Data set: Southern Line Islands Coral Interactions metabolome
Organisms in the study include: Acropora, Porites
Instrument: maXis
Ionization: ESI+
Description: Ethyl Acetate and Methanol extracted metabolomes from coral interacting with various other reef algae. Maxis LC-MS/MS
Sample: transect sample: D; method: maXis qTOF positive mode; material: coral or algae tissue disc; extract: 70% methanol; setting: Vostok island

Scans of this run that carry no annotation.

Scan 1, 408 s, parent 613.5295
mzs <- c(107.129, 117.141, 119.137, 215.231, 261.269, 283.126, 334.348, 373.345, 390.325, 473.012, 495.574, 568.563, 611.557, 611.603)
intensities <- c(32, 30, 31, 40, 32, 39, 30, 32, 34, 30, 38, 33, 100, 46)

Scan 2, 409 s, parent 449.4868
mzs <- c(131.054, 149.121, 169.177, 265.290, 307.325, 344.749, 361.366, 362.767, 370.347, 380.086, 383.322, 419.363, 447.493, 449.488)
intensities <- c(21, 23, 29, 22, 23, 23, 23, 22, 23, 24, 24, 33, 37, 100)

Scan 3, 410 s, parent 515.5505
mzs <- c(132.159, 165.001, 165.134, 275.337, 301.263, 343.350, 345.789, 347.887, 354.115, 381.049, 423.382, 439.518, 512.907, 515.548)
intensities <- c(8, 8, 7, 7, 7, 8, 8, 8, 9, 7, 7, 7, 9, 100)

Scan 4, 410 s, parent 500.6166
mzs <- c(167.081, 180.121, 236.252, 269.042, 289.285, 306.224, 343.682, 351.968, 383.322, 445.468, 455.174, 460.802, 485.553, 498.596)
intensities <- c(23, 25, 100, 23, 24, 24, 27, 24, 22, 25, 22, 25, 24, 49)

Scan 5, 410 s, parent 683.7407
mzs <- c(159.030, 209.183, 269.888, 285.119, 395.407, 418.933, 468.426, 512.523, 519.437, 558.026, 585.497, 652.562, 667.479, 683.738)
intensities <- c(12, 17, 12, 12, 12, 13, 12, 12, 12, 12, 13, 13, 13, 100)

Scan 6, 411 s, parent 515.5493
mzs <- c(171.213, 202.226, 208.176, 243.196, 277.123, 289.279, 295.227, 304.120, 319.286, 365.293, 365.677, 426.924, 444.347, 515.548)
intensities <- c(8, 7, 7, 7, 8, 7, 8, 11, 7, 7, 7, 7, 7, 100)

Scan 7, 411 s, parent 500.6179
mzs <- c(129.119, 152.128, 159.186, 165.167, 216.263, 236.254, 237.258, 261.240, 283.223, 301.138, 408.991, 438.734, 480.576, 498.605)
intensities <- c(23, 21, 23, 24, 21, 100, 32, 21, 24, 24, 23, 23, 29, 31)

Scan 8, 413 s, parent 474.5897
mzs <- c(113.047, 119.135, 133.165, 144.163, 160.078, 162.191, 194.070, 236.252, 236.290, 237.258, 270.218, 287.274, 347.768, 418.782)
intensities <- c(6, 9, 8, 6, 7, 7, 6, 100, 7, 13, 6, 6, 6, 6)

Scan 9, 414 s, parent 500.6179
mzs <- c(107.129, 118.125, 123.890, 135.028, 166.167, 225.209, 236.253, 271.801, 287.274, 329.315, 330.718, 367.400, 371.323, 487.982)
intensities <- c(21, 21, 19, 21, 21, 18, 100, 21, 18, 21, 21, 23, 33, 18)

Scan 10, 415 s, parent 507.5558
mzs <- c(177.073, 181.039, 195.087, 227.229, 249.208, 279.155, 293.321, 315.181, 321.110, 330.722, 353.426, 450.509, 505.559, 507.558)
intensities <- c(9, 6, 10, 6, 6, 6, 6, 6, 7, 6, 6, 6, 12, 100)

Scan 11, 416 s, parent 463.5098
mzs <- c(208.219, 227.166, 237.150, 293.025, 297.076, 315.817, 336.324, 354.227, 377.123, 418.176, 419.360, 419.390, 461.481, 463.511)
intensities <- c(8, 9, 7, 7, 7, 7, 7, 7, 8, 7, 10, 8, 10, 100)

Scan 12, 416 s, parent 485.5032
mzs <- c(93.110, 155.081, 169.097, 173.097, 173.138, 213.855, 247.311, 306.802, 349.880, 353.086, 364.331, 383.319, 401.339, 482.182)
intensities <- c(67, 65, 67, 97, 72, 70, 67, 68, 85, 74, 65, 64, 100, 71)
